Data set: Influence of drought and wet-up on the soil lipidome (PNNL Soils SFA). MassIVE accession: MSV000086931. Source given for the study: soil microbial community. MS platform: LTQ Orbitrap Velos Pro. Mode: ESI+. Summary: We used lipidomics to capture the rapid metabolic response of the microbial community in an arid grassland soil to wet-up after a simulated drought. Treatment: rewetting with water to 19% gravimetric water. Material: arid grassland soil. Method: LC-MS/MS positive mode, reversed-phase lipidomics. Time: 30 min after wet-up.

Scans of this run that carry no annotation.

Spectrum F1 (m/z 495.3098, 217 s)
<mzs>109.1009 133.1009 135.1167 323.2360 325.1787 341.1751 343.1897 351.2278 355.1894 375.2330 391.2271 393.2414 407.2564 409.2359 411.2524 421.2361 435.2513 439.2074 449.3055 459.2900 477.3003 495.3130</mzs>
<intensities>11 15 24 8 10 11 14 8 7 9 9 32 9 10 25 10 8 9 9 28 76 100</intensities>

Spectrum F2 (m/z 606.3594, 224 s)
<mzs>167.9613 295.1020 309.0768 390.1954 394.2069 408.1998 411.2661 436.1776 462.3316 469.3071 479.2823 493.2588 507.2807 521.2542 530.3044 535.2492 561.3634 571.4055 578.3598 587.4490 588.3378 589.4059</mzs>
<intensities>4 8 5 4 14 19 4 3 4 3 6 40 100 9 32 27 20 5 73 4 28 7</intensities>

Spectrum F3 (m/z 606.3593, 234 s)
<mzs>168.0099 267.1608 295.1140 376.1982 390.2711 394.2077 408.2429 411.3070 422.2618 462.2605 479.3501 493.3408 507.3195 521.2870 530.3774 535.3358 547.2653 561.3552 571.4698 578.3856 588.3934 589.4087</mzs>
<intensities>3 3 13 3 3 18 11 4 3 5 5 43 100 16 14 25 5 17 3 71 24 5</intensities>

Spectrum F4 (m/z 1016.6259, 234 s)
<mzs>592.4673 643.4281 661.4005 675.4340 833.5915 851.5794 980.5864 998.6507 999.5690</mzs>
<intensities>5 28 100 4 3 5 3 40 3</intensities>

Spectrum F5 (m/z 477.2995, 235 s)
<mzs>323.2654 343.2561 351.2391 357.1972 367.2515 375.2167 389.2183 391.2421 393.2138 403.2546 405.2573 407.2425 409.2064 417.2534 419.3457 421.2456 431.2819 435.2855 441.2439 449.3054 459.2877 460.2617</mzs>
<intensities>3 2 4 8 3 7 3 5 17 3 3 3 4 5 3 6 4 7 15 8 100 3</intensities>

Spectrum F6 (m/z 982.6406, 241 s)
<mzs>173.1281 201.1230 296.1961 314.2067 328.2472 338.2315 356.2426 397.2432 409.2802 425.2641 427.2900 443.2744 468.3181 478.3012 496.3111 510.3571 538.3474 556.3579 581.4022 591.3855 609.3954 627.4059</mzs>
<intensities>14 24 27 24 27 14 28 24 15 63 14 17 13 22 28 27 39 14 15 45 100 27</intensities>

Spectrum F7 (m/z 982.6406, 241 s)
<mzs>558.4453 609.4555 627.4509 628.2213 641.4797 851.6424 964.6344 965.5671</mzs>
<intensities>4 23 100 3 2 2 16 2</intensities>

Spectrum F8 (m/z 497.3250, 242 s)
<mzs>133.1009 135.1166 147.0801 239.0911 243.1741 289.1427 327.1949 339.1948 343.1894 345.2055 355.1895 377.2455 383.2569 393.2412 395.2572 405.2420 411.2520 423.2523 429.2622 461.3047 479.3150 497.3286</mzs>
<intensities>28 59 17 43 23 22 17 21 21 15 17 17 16 16 46 20 29 23 20 63 100 75</intensities>

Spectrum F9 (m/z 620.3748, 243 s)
<mzs>281.1089 295.1111 309.1122 390.1698 394.2161 408.2148 422.2082 425.2152 436.1601 479.3164 483.3236 493.3441 507.2763 521.2654 535.2473 544.3304 549.3080 575.3948 592.3718 602.3351 603.3334 620.3680</mzs>
<intensities>4 8 12 5 5 32 11 6 5 5 5 4 100 96 26 45 18 21 98 37 4 23</intensities>

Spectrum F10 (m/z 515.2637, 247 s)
<mzs>147.0125 153.0073 163.0289 171.0038 299.0841 315.1511 317.1134 333.1144 335.1311 351.1195 429.2487 447.2290 455.1676 461.2846 463.2852 479.2262 481.3407 497.2224 498.3393</mzs>
<intensities>6 8 3 5 5 3 5 11 33 22 2 3 3 2 3 31 3 100 3</intensities>

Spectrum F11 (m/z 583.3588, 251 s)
<mzs>286.0976 298.1476 385.2237 397.3457 439.2846 456.3273 466.3160 484.2582 495.2876 497.3270 512.3000 515.3007 523.2971 525.3593 537.5106 538.3838 539.3843 547.3519 555.3450 564.4487 565.3327 566.2815</mzs>
<intensities>5 3 19 14 3 4 4 100 4 4 6 10 4 3 3 20 23 9 72 11 75 8</intensities>

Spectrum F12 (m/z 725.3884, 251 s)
<mzs>567.4058 581.4474 585.3560 599.3784 619.3818 623.4173 637.5644 639.4099 651.4058 656.6104 657.4067 663.5701 665.3441 667.4441 669.4083 671.4081 681.5072 689.4580 693.5626 706.6312 707.4476 708.4087</mzs>
<intensities>4 3 10 5 3 5 4 5 4 4 36 7 6 3 12 3 4 24 4 16 100 5</intensities>

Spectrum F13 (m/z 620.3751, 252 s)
<mzs>168.0270 281.1884 295.0906 309.0939 384.3089 390.1921 394.2838 408.2198 422.2326 425.3306 436.2387 479.2844 483.3018 493.2803 507.2953 521.2908 535.2863 544.3524 549.2983 575.3402 592.3565 602.3627</mzs>
<intensities>4 3 12 7 3 5 7 25 7 5 6 6 4 4 100 83 30 15 20 22 90 25</intensities>

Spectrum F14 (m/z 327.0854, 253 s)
<mzs>195.0953 201.1455 202.8645 210.9597 226.9868 243.1125 253.1017 256.1512 257.0935 267.1480 269.0465 271.1533 281.1912 283.1320 285.1365 291.1960 295.1549 299.2133 308.3436 309.1849 310.2381 313.0374</mzs>
<intensities>3 5 4 4 11 6 4 4 7 11 6 12 9 6 15 9 5 11 18 100 8 24</intensities>

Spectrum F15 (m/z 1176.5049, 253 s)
<mzs>620.0137 661.4109 662.3630 776.4926 878.7655 966.6522 1004.7672 1056.7585 1062.0408 1062.7095 1074.9152 1088.7107 1107.6267 1116.5891 1118.6451 1132.6794 1140.7751 1144.8259 1147.0731 1157.0863 1158.7036 1159.7665</mzs>
<intensities>3 3 13 6 5 3 3 3 3 4 3 7 6 9 3 6 15 9 3 4 100 6</intensities>

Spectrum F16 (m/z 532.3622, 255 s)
<mzs>335.1288 336.2168 367.1428 368.1725 433.2094 444.3242 446.2299 448.2836 460.2206 461.2971 463.1952 464.2400 472.2477 473.1725 478.3827 488.3085 496.2893 497.3270 500.2223 504.2426 514.2777 515.2821</mzs>
<intensities>3 6 6 7 8 4 5 4 4 3 3 4 7 3 6 4 19 16 4 13 100 23</intensities>

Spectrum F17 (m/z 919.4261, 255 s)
<mzs>773.4744 781.4177 805.4439 806.6241 831.4342 833.5729 843.4747 851.5087 857.6135 859.3521 861.4890 863.3773 865.7297 874.8899 875.6392 877.3524 882.7814 883.4609 887.4192 891.0801 901.4229 902.4000</mzs>
<intensities>3 3 3 3 4 3 3 5 3 8 6 3 5 4 6 3 3 17 6 3 100 9</intensities>

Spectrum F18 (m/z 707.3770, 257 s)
<mzs>549.2831 555.1818 567.2911 581.2911 605.3635 619.3528 621.3569 623.3571 633.4378 637.3849 639.2985 645.3714 647.3421 649.4366 651.3556 663.4272 671.3568 675.4189 679.4267 688.5607 689.4121 690.4236</mzs>
<intensities>4 5 23 8 8 7 5 10 3 5 46 3 5 6 19 5 16 3 3 13 100 7</intensities>

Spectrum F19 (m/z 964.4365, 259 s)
<mzs>155.0699 173.0804 241.1066 259.1169 345.1528</mzs>
<intensities>100 4 11 4 2</intensities>

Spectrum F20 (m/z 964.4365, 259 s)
<mzs>240.9825 259.0450 326.9669 345.0798 413.0199 431.1774 499.0997 517.1926 585.0126 603.2077 670.0270 671.2015 689.2473 757.1315 775.2420 842.8856 843.4899 861.4370 928.6234 945.7557 946.8044 947.4777</mzs>
<intensities>71 19 92 58 71 86 70 99 75 100 8 52 85 34 27 9 9 12 7 7 48 40</intensities>

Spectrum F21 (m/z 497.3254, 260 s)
<mzs>133.1009 135.1166 145.0644 147.0800 239.0910 243.1738 289.1422 327.1957 339.1945 343.1896 345.2061 377.2456 383.2574 393.2410 395.2569 405.2417 411.2512 423.2524 429.2623 461.3043 479.3150 497.3284</mzs>
<intensities>27 61 16 21 38 25 20 16 20 21 15 16 15 19 48 19 27 26 23 66 100 73</intensities>

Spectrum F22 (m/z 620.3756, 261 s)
<mzs>168.0376 295.0838 309.1665 390.3177 394.1818 408.2181 422.1874 425.4370 436.1865 462.2705 476.3271 479.3467 483.3230 507.3010 521.3190 535.3328 544.4160 549.2619 575.3292 592.3951 602.3683 603.4272</mzs>
<intensities>4 13 6 8 10 24 7 4 6 4 4 6 4 100 81 28 11 19 24 97 39 5</intensities>

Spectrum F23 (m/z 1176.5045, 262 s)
<mzs>492.3685 661.4404 692.3281 732.7709 773.5115 774.3832 811.3209 827.7053 1031.4039 1050.5403 1066.4707 1075.4594 1077.7147 1093.0906 1100.4655 1116.5798 1122.8422 1132.4844 1140.8179 1154.0291 1158.7280 1167.9413</mzs>
<intensities>8 13 7 8 8 11 9 8 6 6 7 11 9 7 7 11 22 7 25 12 100 19</intensities>

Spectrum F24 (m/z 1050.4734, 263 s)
<mzs>241.1290 259.0385 326.9621 345.1443 413.0859 431.1497 499.0924 517.1871 584.4681 585.3422 603.2330 670.6881 671.4339 689.4044 757.2122 775.4193 843.4575 861.5192 947.4553 1032.0635 1032.7622 1033.5414</mzs>
<intensities>42 12 76 51 55 74 63 71 15 59 100 25 41 55 36 35 27 12 13 12 96 51</intensities>

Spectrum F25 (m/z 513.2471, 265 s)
<mzs>147.0265 153.0569 171.0449 299.0837 313.0973 317.1218 331.1273 335.1638 349.1340 411.2682 445.2399 459.2961 477.2931 495.2411</mzs>
<intensities>6 6 5 3 4 4 7 25 29 2 5 4 16 100</intensities>

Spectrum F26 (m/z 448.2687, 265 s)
<mzs>345.2435 346.1667 364.2104 379.2331 380.1763 387.2366 392.2502 412.3275 429.4492 430.3826 431.2595</mzs>
<intensities>3 7 2 2 8 87 4 3 2 36 100</intensities>

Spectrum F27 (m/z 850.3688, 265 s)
<mzs>327.1913 489.3184 571.1566 627.3917 748.4850 764.4157 778.5767 781.7134 782.6046 790.5413 792.5779 796.5505 797.5206 806.5363 814.5385 815.4406 818.4299 819.7988 831.9155 832.5746 833.5894 841.2851</mzs>
<intensities>7 5 17 6 3 4 4 4 5 5 7 3 3 5 18 14 5 4 11 100 31 3</intensities>

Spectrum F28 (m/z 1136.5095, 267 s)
<mzs>240.9231 327.1397 345.0375 412.4499 413.1180 431.1758 497.9797 499.1402 517.1620 585.0952 603.2421 670.4396 671.2477 689.2777 757.0947 775.1985 842.7781 843.4311 861.2851 929.2992 1118.7997 1119.5322</mzs>
<intensities>53 78 60 25 50 71 15 95 100 76 97 24 78 49 40 42 18 27 25 15 18 19</intensities>

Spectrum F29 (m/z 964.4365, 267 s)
<mzs>155.0698 173.0807 241.1064 259.1166 345.1533</mzs>
<intensities>100 4 9 4 2</intensities>

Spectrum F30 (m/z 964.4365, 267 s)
<mzs>240.2391 241.0158 259.1198 327.0118 345.2031 412.9724 431.1677 499.0228 517.2554 584.6671 585.2955 603.3027 671.3649 689.3434 756.5385 757.3436 775.2808 843.1824 928.4302 945.8091 946.6915 947.4673</mzs>
<intensities>12 57 17 86 56 68 96 69 100 22 42 93 49 81 19 22 24 15 17 16 87 70</intensities>

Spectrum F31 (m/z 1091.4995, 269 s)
<mzs>543.1253 603.1775 665.4570 707.4266 888.3258 910.3029 961.7228 977.5190 978.5752 993.7382 1005.7433 1007.6168 1023.3449 1031.6372 1033.2933 1037.7556 1038.6871 1047.5399 1055.5452 1059.7725 1073.6631 1074.5378</mzs>
<intensities>5 6 4 7 8 8 5 6 8 5 5 5 6 7 6 6 5 14 23 5 100 5</intensities>

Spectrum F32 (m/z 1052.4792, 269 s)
<mzs>241.0685 327.0901 328.1999 345.1465 412.9744 414.0626 431.2192 432.2056 501.1955 517.3040 518.2289 519.1910 585.2032 586.2481 587.2781 604.2968 605.2654 672.2672 691.3432 759.4148 1034.6992 1035.4972</mzs>
<intensities>45 69 36 33 35 44 37 32 31 50 41 39 37 38 34 44 47 37 31 34 100 61</intensities>

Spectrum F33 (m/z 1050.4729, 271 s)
<mzs>241.0068 259.0598 326.9597 345.0594 413.1369 431.1253 498.5751 499.3012 517.1986 585.2265 603.2886 669.8520 671.2063 689.3123 756.4439 757.3297 775.3772 843.4684 861.4598 947.5082 1032.6859 1033.5450</mzs>
<intensities>51 15 85 52 58 67 30 47 100 64 65 11 72 53 10 31 30 15 17 16 36 49</intensities>

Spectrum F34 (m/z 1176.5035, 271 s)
<mzs>450.1279 489.2335 607.3973 637.5958 675.3580 725.5275 809.4494 820.5619 837.5173 890.4613 918.6005 922.5817 977.7051 1091.4891 1100.6355 1104.4479 1129.6145 1134.6982 1140.7664 1158.6333 1159.8680 1165.8062</mzs>
<intensities>7 8 13 6 10 8 7 6 6 16 12 8 8 9 11 8 12 10 20 100 13 9</intensities>

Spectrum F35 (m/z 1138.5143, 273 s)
<mzs>240.9173 327.0966 328.1117 345.1266 413.2564 414.1611 431.1300 432.1532 498.9592 500.1669 501.2897 517.1740 518.2485 585.3369 586.2748 587.2083 604.2551 605.3396 672.2454 673.2247 758.4103 1120.8262</mzs>
<intensities>48 100 50 55 43 41 52 57 67 58 36 44 50 38 44 38 60 54 48 41 48 42</intensities>

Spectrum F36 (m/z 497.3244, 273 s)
<mzs>107.0850 109.1008 133.1008 135.1165 145.0646 147.0801 163.0748 239.0907 243.1739 289.1424 339.1934 343.1901 345.2047 357.2044 395.2566 405.2411 411.2512 413.2674 423.2516 429.2624 461.3053 479.3157</mzs>
<intensities>19 23 18 69 35 65 24 29 16 29 22 24 16 17 54 18 22 20 18 20 73 100</intensities>

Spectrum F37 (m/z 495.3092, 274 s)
<mzs>147.0779 299.0752 313.1291 325.1954 341.2095 343.2437 359.1497 369.2777 393.2092 407.2049 411.2576 421.1736 425.2365 427.2148 435.2504 437.2615 439.1419 449.3331 459.2792 463.2379 467.2690 477.2712</mzs>
<intensities>3 2 3 2 5 5 2 2 6 2 7 3 3 4 2 2 13 4 14 6 4 100</intensities>

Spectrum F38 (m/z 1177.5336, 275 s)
<mzs>273.2671 326.9978 336.1665 524.3397 646.5497 672.3371 748.3926 807.4399 865.6274 867.6805 892.0410 938.8436 1091.5739 1105.9684 1120.8075 1128.6171 1134.7539 1135.7852 1141.8997 1142.7123 1160.6483 1161.8726</mzs>
<intensities>9 11 17 10 13 11 10 11 10 13 10 9 12 13 9 11 21 11 15 13 100 23</intensities>

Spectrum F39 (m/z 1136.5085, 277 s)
<mzs>240.8900 327.0027 345.1036 413.1727 431.2476 498.5368 499.2112 517.2136 585.0930 602.5392 603.3683 670.5780 671.4039 689.2666 757.1565 775.3538 842.2689 843.3067 861.3814 929.5974 1118.8082 1119.6559</mzs>
<intensities>60 100 63 61 87 34 66 76 100 11 99 30 57 66 42 35 17 41 27 14 14 18</intensities>

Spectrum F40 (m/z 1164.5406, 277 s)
<mzs>240.9688 259.1015 327.0208 345.1371 412.3971 413.1604 431.2379 499.3148 517.2284 585.0142 603.2035 670.7623 671.3887 689.3683 757.3578 775.4725 861.3032 1120.8059 1121.8290 1128.6967 1146.6007 1147.6398</mzs>
<intensities>46 10 100 45 21 51 55 31 39 41 35 6 17 22 14 9 5 5 5 6 32 9</intensities>

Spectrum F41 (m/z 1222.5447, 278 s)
<mzs>241.0110 327.0081 345.0844 412.0261 413.0618 431.2623 498.5745 499.2345 517.1522 584.1162 585.2249 603.2900 671.1268 689.2698 756.6063 757.4542 775.4002 843.2571 861.5070 928.9112 1204.6516 1205.5360</mzs>
<intensities>27 91 39 12 84 68 39 56 73 21 92 49 100 50 22 43 30 42 19 13 22 17</intensities>

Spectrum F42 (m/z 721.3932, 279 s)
<mzs>495.3411 541.2364 563.3381 569.2819 571.3435 581.3352 619.4622 635.3771 637.4013 641.4874 653.3836 659.2667 661.3762 663.4359 665.3658 677.4788 685.4557 693.5578 702.7144 703.4406 704.4039 721.4034</mzs>
<intensities>5 4 5 11 5 55 12 5 19 4 70 5 5 4 32 5 13 5 12 100 5 11</intensities>

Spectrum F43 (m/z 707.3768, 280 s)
<mzs>555.2314 567.2891 571.2678 581.3248 583.3353 605.3157 619.3825 621.4172 623.3266 637.4241 639.2634 647.3718 649.4161 650.5333 651.3654 662.4308 663.4000 671.3916 679.4326 688.6848 689.4216 690.4133</mzs>
<intensities>11 44 4 27 4 14 8 5 26 9 95 5 6 4 72 5 6 18 5 20 100 6</intensities>

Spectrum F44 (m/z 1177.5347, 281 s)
<mzs>393.1657 431.2791 593.5189 619.3866 641.0935 882.6324 891.5123 977.3752 979.6894 1039.2910 1050.5942 1065.2778 1071.4631 1092.6625 1105.7218 1117.7494 1120.1112 1133.3497 1141.7546 1149.7444 1155.4954 1159.6549</mzs>
<intensities>14 18 18 34 22 15 15 20 35 17 16 14 25 18 29 13 14 20 28 20 14 100</intensities>

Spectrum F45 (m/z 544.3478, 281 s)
<mzs>298.2130 346.2415 397.3212 400.3055 417.3379 444.7226 445.3227 445.9534 455.3126 473.2859 499.3681 516.3597 526.3382</mzs>
<intensities>4 9 9 2 5 7 100 3 3 8 18 74 20</intensities>

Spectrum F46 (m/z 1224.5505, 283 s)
<mzs>240.9169 327.0802 328.0854 412.9612 413.9819 431.2220 432.1317 499.0594 500.1387 517.1765 518.2310 586.3069 587.3274 604.2856 671.0633 672.1504 673.2936 690.2778 757.3770 758.3248 759.2335 1206.5907</mzs>
<intensities>51 96 62 83 46 57 43 71 68 52 71 65 43 53 62 100 66 45 48 53 57 52</intensities>

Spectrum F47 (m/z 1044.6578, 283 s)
<mzs>592.3576 625.4227 643.3856 661.3610 662.1517 675.4689 861.5837 879.5479 1008.7130 1026.6265</mzs>
<intensities>6 3 34 100 3 8 5 4 3 39</intensities>

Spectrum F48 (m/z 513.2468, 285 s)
<mzs>147.0468 153.0497 161.0249 171.0427 299.1219 313.1480 317.1585 331.2282 335.1533 349.1727 445.3518 477.2927 495.2654</mzs>
<intensities>9 10 2 9 9 4 9 6 44 23 4 12 100</intensities>

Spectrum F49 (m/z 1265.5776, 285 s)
<mzs>299.0114 619.5587 841.4866 863.2971 1041.8730 1152.9832 1163.4729 1164.4006 1175.6818 1193.4822 1196.6219 1197.5151 1203.4659 1205.8241 1207.5483 1219.6591 1221.6208 1222.8826 1229.6401 1234.0582 1247.6350 1248.9031</mzs>
<intensities>8 6 8 6 7 10 8 6 8 8 13 13 13 19 6 9 17 7 6 13 100 7</intensities>

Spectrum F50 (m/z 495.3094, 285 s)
<mzs>299.1821 341.1783 343.1996 369.2599 393.2065 395.1904 407.3023 411.2158 421.2011 425.3383 427.2674 435.2181 437.2850 439.1566 445.2373 449.2767 451.3800 459.3013 463.2249 467.2516 477.2925 478.3655</mzs>
<intensities>2 4 4 3 6 2 2 8 2 2 4 3 2 17 2 4 2 15 2 6 100 2</intensities>

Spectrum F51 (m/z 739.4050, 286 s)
<mzs>359.2040 563.1860 581.2993 599.2861 619.3605 637.3581 653.3677 655.4058 665.2997 670.6107 671.3736 677.4322 679.3500 681.3584 683.3523 695.4593 702.6254 703.4320 711.4111 720.5207 721.4166 722.5880</mzs>
<intensities>4 3 13 30 6 9 9 6 9 7 62 5 4 6 20 4 4 20 5 21 100 6</intensities>

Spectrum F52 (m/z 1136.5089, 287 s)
<mzs>241.0022 327.0728 345.0899 413.2648 431.2448 498.4253 499.2374 517.2752 584.2190 585.1611 603.2813 671.2216 689.2803 756.4219 757.2302 775.3351 843.1480 861.5021 928.8088 1033.4790 1118.6847 1119.6067</mzs>
<intensities>54 84 55 51 88 24 85 90 15 83 100 84 78 15 44 26 47 33 16 13 27 34</intensities>

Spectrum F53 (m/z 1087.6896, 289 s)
<mzs>445.3064 516.2991 544.3120 545.1869 743.3195 758.6890 943.2993 944.6838 958.6900 993.6139 1007.1248 1011.6747 1018.6194 1019.5315 1025.6100 1029.5887 1043.2922 1051.7134 1055.6279 1058.0767 1069.5908 1070.7594</mzs>
<intensities>6 5 100 4 4 5 4 3 4 5 3 4 9 7 3 11 16 6 10 5 76 7</intensities>

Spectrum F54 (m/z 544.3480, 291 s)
<mzs>298.1861 346.1619 397.2619 417.2959 445.2580 455.2209 473.2445 499.3047 516.3038 526.3163</mzs>
<intensities>3 10 8 5 100 4 7 16 65 14</intensities>

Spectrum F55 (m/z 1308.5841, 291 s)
<mzs>327.0683 345.0957 412.3406 413.1531 431.1221 498.4331 499.1517 517.2135 584.4650 585.2239 603.3230 670.7267 671.4114 689.3336 756.4224 757.3162 775.4260 842.2975 843.3649 861.4106 929.3649 1290.6992</mzs>
<intensities>77 44 21 75 74 29 80 78 26 100 71 29 70 61 26 60 37 16 53 25 21 40</intensities>

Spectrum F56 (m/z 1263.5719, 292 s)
<mzs>606.5366 705.3427 709.4111 749.4037 775.5253 815.4623 891.4310 1135.7340 1161.5951 1178.3174 1179.6732 1187.6832 1191.8856 1194.6581 1203.8538 1205.7357 1219.8210 1227.3280 1231.6254 1235.9971 1245.1483 1245.7865</mzs>
<intensities>5 7 7 6 6 8 9 6 16 8 8 11 7 11 6 10 7 17 23 6 10 100</intensities>

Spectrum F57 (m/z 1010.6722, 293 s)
<mzs>558.4838 609.5028 627.4626 645.4987 861.7040 879.7490 897.7178 974.6805 992.6502 993.5950</mzs>
<intensities>5 29 100 2 5 5 2 2 31 3</intensities>

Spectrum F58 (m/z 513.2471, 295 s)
<mzs>123.0162 146.9996 153.0141 160.9983 170.9988 299.0551 313.0977 317.1075 331.1081 335.1488 349.1247 445.2655 477.2549 495.2029 495.9940</mzs>
<intensities>3 9 15 3 10 5 8 6 21 30 32 3 9 100 4</intensities>

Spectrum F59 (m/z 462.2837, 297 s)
<mzs>394.2989 401.2967 402.3858 426.2973 427.4134 443.4861 444.4949 445.2769</mzs>
<intensities>3 100 2 3 2 2 37 88</intensities>

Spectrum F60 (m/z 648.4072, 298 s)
<mzs>281.1786 309.1265 398.2086 404.2633 422.2751 450.2524 453.4348 490.3232 507.3712 511.3812 535.3546 536.0614 545.3434 563.3701 572.4099 588.2766 603.4343 612.4709 613.3586 620.4582 630.3823 631.4138</mzs>
<intensities>3 10 2 5 25 5 2 3 5 2 100 2 3 25 11 2 14 2 3 46 30 8</intensities>
